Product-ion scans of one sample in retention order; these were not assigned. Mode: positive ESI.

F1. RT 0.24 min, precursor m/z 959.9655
#ProductMz,RA
136.066,16
149.948,12
161.971,14
164.957,16
183.953,15
247.926,7
248.928,15
260.947,7
310.933,7
328.171,17
341.931,12
351.919,10
384.976,19
414.945,13
457.967,9
460.793,16
467.920,11
491.881,9
527.898,11
539.980,8
565.967,13
581.935,14
601.941,8
608.795,5
644.782,9
671.948,11
693.924,7
713.970,11
733.853,11
825.966,9
957.752,11
957.987,100
959.976,52

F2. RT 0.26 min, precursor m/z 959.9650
#ProductMz,RA
92.032,3
98.990,6
106.956,8
107.054,3
119.090,5
122.927,9
135.084,4
174.942,7
191.085,4
201.936,9
207.005,4
256.963,4
268.956,4
286.957,4
298.955,4
310.898,4
317.948,6
350.063,4
357.901,4
362.921,4
371.027,3
378.905,6
396.243,4
433.939,4
446.880,4
451.853,4
496.955,3
564.341,6
604.891,3
668.838,4
675.858,4
718.884,4
742.804,4
922.001,4
957.984,12
959.964,100

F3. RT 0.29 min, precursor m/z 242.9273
#ProductMz,RA
81.036,7
83.063,3
84.082,17
90.059,3
96.922,3
97.037,3
98.065,3
98.100,2
100.066,3
112.054,11
114.056,3
114.894,4
124.938,2
128.107,4
132.076,3
148.009,3
169.985,6
173.032,2
176.982,4
182.998,4
185.965,6
196.095,9
197.102,6
220.950,4
241.157,100

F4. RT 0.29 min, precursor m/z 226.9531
#ProductMz,RA
84.085,5
86.062,2
95.062,5
96.083,19
106.018,7
110.070,4
114.056,26
114.093,6
116.073,16
119.037,6
121.067,3
124.074,12
126.092,8
127.034,5
139.967,4
141.107,3
142.089,100
143.118,3
148.046,6
149.994,5
156.979,12
166.004,5
166.109,2
166.964,6
167.004,4
169.988,10
170.076,4
174.988,10
176.989,3
180.908,6
181.051,4
186.013,7
201.015,5
207.025,3

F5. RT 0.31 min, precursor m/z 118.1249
#ProductMz,RA
75.105,4
85.087,4
99.100,4
100.114,66
102.095,4
105.006,7
118.124,100

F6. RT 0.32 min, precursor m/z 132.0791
#ProductMz,RA
86.074,4
86.099,6
87.058,17
87.081,8
90.057,100
91.061,2
102.092,1
114.069,5
115.052,2
132.079,79

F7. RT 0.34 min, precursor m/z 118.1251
#ProductMz,RA
77.012,8
84.049,7
85.093,8
100.114,100
101.118,11
118.125,61

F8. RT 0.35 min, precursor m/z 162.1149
#ProductMz,RA
84.962,1
85.031,39
86.036,1
95.088,1
97.013,1
102.063,1
102.095,19
103.042,36
103.092,1
104.045,1
126.024,1
147.054,1
151.047,1
156.981,1
162.115,100

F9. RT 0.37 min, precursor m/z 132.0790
#ProductMz,RA
84.960,1
86.099,17
87.058,14
87.080,4
90.057,100
90.097,1
91.062,2
105.005,1
106.006,1
114.068,3
115.054,4
132.079,85

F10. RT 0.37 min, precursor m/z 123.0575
#ProductMz,RA
78.037,8
79.043,1
80.052,82
81.053,1
96.048,22
105.046,1
106.031,1
118.037,2
123.058,100

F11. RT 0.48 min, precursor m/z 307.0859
#ProductMz,RA
76.026,20
78.017,4
80.053,17
82.040,6
83.068,5
84.047,100
85.043,28
86.060,4
100.022,5
100.993,6
102.057,5
105.983,5
113.036,6
123.059,9
124.036,5
130.055,18
130.096,5
131.048,13
135.022,5
140.016,8
140.052,5
142.052,5
156.057,5
162.021,20
177.036,11
178.038,5
185.041,12
192.914,5
201.035,4
202.043,5
231.045,27
235.020,13
242.992,5
243.041,9
250.870,4
290.086,5

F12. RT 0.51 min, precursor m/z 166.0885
#ProductMz,RA
77.046,5
79.057,7
84.961,7
91.059,16
92.061,3
93.072,10
95.052,13
100.995,3
103.058,30
104.060,3
105.044,3
107.051,4
109.961,2
119.048,6
120.083,100
120.985,4
121.085,14
123.048,8
131.048,2
150.056,3
159.977,2

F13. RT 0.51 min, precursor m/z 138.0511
#ProductMz,RA
82.043,15
83.025,6
92.027,7
94.042,29
95.026,4
95.049,6
96.052,5
110.038,100
111.039,12
111.962,3
112.056,4
119.038,70
120.022,3
120.042,2
121.059,2
121.068,3
124.022,3
128.028,3
128.045,4
135.030,3
138.051,32

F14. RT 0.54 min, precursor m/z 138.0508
#ProductMz,RA
82.041,29
83.026,4
92.060,14
93.072,3
94.042,41
96.008,5
110.037,100
111.044,16
112.041,4
119.039,40
120.042,13

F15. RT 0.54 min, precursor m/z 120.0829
#ProductMz,RA
77.039,4
81.038,10
91.059,15
95.052,22
103.000,13
103.058,100
120.084,77

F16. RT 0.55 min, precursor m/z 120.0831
#ProductMz,RA
78.045,5
91.056,29
92.060,8
93.073,11
95.049,6
96.998,8
103.057,100
104.063,7
105.047,14
106.045,9
108.912,7
118.071,9
120.084,59

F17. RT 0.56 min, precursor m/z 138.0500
#ProductMz,RA
82.043,23
91.057,8
92.026,6
92.060,8
93.010,5
94.043,30
109.063,6
110.037,100
111.024,10
119.038,76
120.037,20
121.063,11
138.051,24

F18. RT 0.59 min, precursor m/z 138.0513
#ProductMz,RA
82.041,28
92.026,8
94.043,100
96.912,5
103.056,7
110.036,82
111.033,9
112.053,10
119.038,93
120.020,10
121.062,13
128.044,6
138.053,41

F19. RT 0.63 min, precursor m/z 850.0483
#ProductMz,RA
92.033,3
136.063,4
159.028,3
173.009,4
177.989,3
232.919,6
233.981,4
243.945,6
245.939,11
246.923,5
247.927,4
248.919,5
256.963,3
268.926,5
298.919,3
300.951,3
312.043,3
317.937,7
319.930,4
339.940,4
340.914,4
355.962,3
451.955,8
481.968,4
498.963,3
503.946,4
523.941,4
543.960,5
544.959,4
563.961,4
675.988,16
676.990,3
789.985,4
807.998,100
809.008,8
810.001,5

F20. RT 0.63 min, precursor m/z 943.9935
#ProductMz,RA
112.111,10
136.068,12
137.046,31
159.028,24
175.988,13
177.036,16
193.135,19
229.855,10
235.065,5
291.084,56
292.083,14
307.051,16
352.087,10
382.888,8
436.036,10
442.021,12
453.064,13
530.004,9
531.954,9
536.028,14
537.779,6
550.039,12
565.961,21
579.881,8
615.999,8
691.707,13
706.659,10
745.593,11
851.863,8
888.719,10
943.990,100

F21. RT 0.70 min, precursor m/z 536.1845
#ProductMz,RA
94.041,2
98.033,2
116.983,2
119.039,4
132.989,1
136.063,85
137.048,100
138.046,2
150.057,2
161.010,2
161.047,2
172.082,2
197.016,2
208.976,2
211.018,3
221.001,2
258.916,2
262.043,1
264.972,1
267.047,1
268.110,11
269.109,5
282.952,2
289.046,1
293.960,2
308.876,2
316.885,1
317.904,2
331.214,2
366.849,1
403.451,2
411.933,1
425.919,2

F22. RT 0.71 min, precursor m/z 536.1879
#ProductMz,RA
88.044,3
119.035,3
119.084,2
120.044,2
136.064,100
137.047,100
138.046,3
211.018,2
222.042,4
225.037,3
229.046,2
253.022,2
268.105,16
268.896,2
269.089,4
285.008,2
288.926,2
327.055,1
364.955,2
371.032,2
420.771,1

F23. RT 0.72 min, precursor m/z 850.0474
#ProductMz,RA
77.020,4
90.016,7
91.000,4
116.035,5
119.036,5
137.046,7
137.068,4
148.965,4
165.951,5
173.988,4
175.995,8
193.019,4
210.920,5
232.922,7
233.984,4
234.958,4
247.932,5
276.987,7
317.934,5
319.933,4
322.930,4
359.950,9
431.944,5
451.961,5
466.926,4
480.986,4
513.970,4
529.916,5
543.970,6
563.971,13
655.963,9
675.977,12
807.783,4
808.003,100
809.002,25
850.042,17

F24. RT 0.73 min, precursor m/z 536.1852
#ProductMz,RA
87.043,1
94.039,6
110.037,4
112.052,1
112.113,1
113.978,2
119.041,4
136.064,97
136.909,2
136.966,2
137.048,100
138.051,6
152.058,1
154.076,1
155.059,2
159.034,1
165.029,1
174.044,1
181.977,2
187.990,1
193.139,2
195.981,2
202.988,2
211.021,2
223.048,1
238.956,2
257.001,1
268.108,13
269.088,2
269.112,3
274.905,2
308.985,2
318.954,1
385.927,1
387.940,1
455.859,1

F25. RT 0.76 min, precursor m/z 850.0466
#ProductMz,RA
92.033,9
135.035,5
175.989,10
231.991,7
236.960,6
243.942,6
245.940,11
246.278,5
246.923,8
263.946,5
266.928,8
272.019,5
299.924,13
317.935,9
319.932,9
328.967,5
337.946,5
340.932,5
355.929,10
431.951,5
451.947,6
452.954,5
471.974,6
543.948,5
563.963,19
583.950,5
627.984,5
675.990,15
694.003,6
695.988,5
736.796,5
787.541,5
808.000,100
809.005,27
810.001,5
850.040,11

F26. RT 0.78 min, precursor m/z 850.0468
#ProductMz,RA
136.066,8
137.046,6
155.983,5
210.915,9
212.919,9
216.992,5
228.940,4
233.920,6
234.961,8
242.956,4
245.938,38
247.932,7
253.986,4
289.949,5
291.072,8
292.074,4
299.940,6
317.938,5
319.928,8
335.089,4
335.934,4
340.920,4
357.951,5
471.959,9
506.195,4
523.966,7
543.968,13
563.963,6
584.793,4
630.919,4
635.991,5
675.980,20
676.495,5
807.997,100
809.003,19
850.058,6

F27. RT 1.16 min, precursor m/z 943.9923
#ProductMz,RA
136.060,10
189.137,7
222.089,5
247.928,6
297.954,3
335.375,6
439.940,4
452.847,7
469.753,3
508.012,5
510.688,5
512.920,7
551.985,5
565.962,4
612.200,5
711.965,7
722.550,5
742.896,4
762.915,3
778.599,3
780.852,3
879.271,7
902.003,4
903.001,7
943.994,100

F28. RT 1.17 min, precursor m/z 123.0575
#ProductMz,RA
78.037,19
79.003,5
79.038,6
80.052,85
83.061,3
84.962,5
95.051,7
96.044,8
112.010,7
123.057,100

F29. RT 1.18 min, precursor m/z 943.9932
#ProductMz,RA
170.022,17
302.006,20
334.066,21
342.860,15
374.028,13
410.858,15
431.468,12
451.979,16
469.912,14
473.804,9
526.890,12
558.227,11
566.837,11
566.987,7
569.879,15
582.977,16
625.767,11
633.807,10
640.565,15
647.713,5
769.774,20
799.588,9
911.489,5
943.999,100

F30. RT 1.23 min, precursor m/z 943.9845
#ProductMz,RA
307.897,10
316.938,7
475.458,9
511.887,9
521.836,10
523.416,12
566.957,5
571.803,8
640.782,10
657.946,8
658.953,6
689.055,7
694.750,6
772.753,7
934.344,6
941.714,15
943.992,100

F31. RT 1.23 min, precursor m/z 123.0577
#ProductMz,RA
78.040,5
79.050,6
80.052,93
96.047,26
123.059,100

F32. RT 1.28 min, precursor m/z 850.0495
#ProductMz,RA
95.012,3
111.982,6
139.992,3
144.008,4
155.001,5
175.993,11
183.958,7
184.964,3
192.960,3
195.005,4
210.920,4
232.922,4
243.946,3
245.938,20
246.923,10
247.927,4
250.914,5
256.966,6
264.931,8
265.947,4
299.926,14
319.935,4
320.919,4
324.947,3
337.945,3
338.950,4
339.939,4
359.942,9
543.971,7
655.996,5
675.991,12
696.001,4
808.004,100
809.004,20
810.003,4
850.052,4

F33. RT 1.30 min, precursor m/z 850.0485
#ProductMz,RA
155.003,6
175.994,13
183.954,7
217.910,4
232.927,8
233.982,6
234.971,5
236.961,4
240.016,4
243.942,9
245.932,6
246.919,7
247.936,7
250.205,4
252.970,4
256.973,4
295.958,4
299.931,4
319.935,7
324.038,6
331.969,4
359.952,5
369.988,4
451.949,7
471.958,7
553.818,5
564.544,4
583.975,4
584.970,6
675.989,13
695.980,12
808.001,100
809.000,24
810.012,10
811.010,4
850.043,11

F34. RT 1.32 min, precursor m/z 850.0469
#ProductMz,RA
84.895,5
129.990,11
154.998,6
175.988,5
182.972,6
185.949,10
212.912,6
233.977,5
243.943,8
245.004,4
245.939,16
246.927,11
254.971,7
266.927,11
285.028,4
316.934,4
317.940,6
319.945,5
348.985,5
359.944,4
411.938,5
447.893,5
502.363,4
503.975,4
543.963,8
563.967,11
565.966,4
583.968,6
655.975,8
675.985,16
693.996,6
695.987,7
756.286,5
808.000,100
809.007,15
850.048,8

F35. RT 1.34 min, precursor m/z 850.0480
#ProductMz,RA
92.033,5
118.051,4
171.989,4
173.996,4
175.990,10
182.975,4
185.946,5
202.252,5
231.285,5
238.971,5
243.943,5
245.936,24
247.932,5
248.919,7
250.926,7
254.970,7
256.966,10
263.945,8
299.929,7
319.928,11
319.961,4
339.960,4
340.843,5
354.990,5
451.957,7
543.974,6
563.972,11
577.495,5
583.971,6
635.972,6
675.981,16
693.988,4
808.001,100
809.005,19
810.003,5
850.046,15

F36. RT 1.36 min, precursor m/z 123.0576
#ProductMz,RA
78.035,5
80.052,70
96.047,28
123.058,100

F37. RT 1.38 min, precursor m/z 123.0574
#ProductMz,RA
78.038,8
78.998,4
79.045,5
80.053,73
81.056,5
95.062,5
96.048,26
97.052,5
123.057,100

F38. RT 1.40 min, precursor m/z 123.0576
#ProductMz,RA
78.037,10
80.052,85
96.046,34
106.032,4
123.058,100

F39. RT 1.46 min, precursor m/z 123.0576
#ProductMz,RA
78.034,2
79.062,7
80.053,53
91.057,6
96.046,7
123.057,100

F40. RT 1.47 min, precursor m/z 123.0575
#ProductMz,RA
78.035,4
80.053,61
94.063,2
96.047,11
97.014,3
99.004,4
105.037,3
123.058,100

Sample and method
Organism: Mus musculus
Instrument: maXis
Sample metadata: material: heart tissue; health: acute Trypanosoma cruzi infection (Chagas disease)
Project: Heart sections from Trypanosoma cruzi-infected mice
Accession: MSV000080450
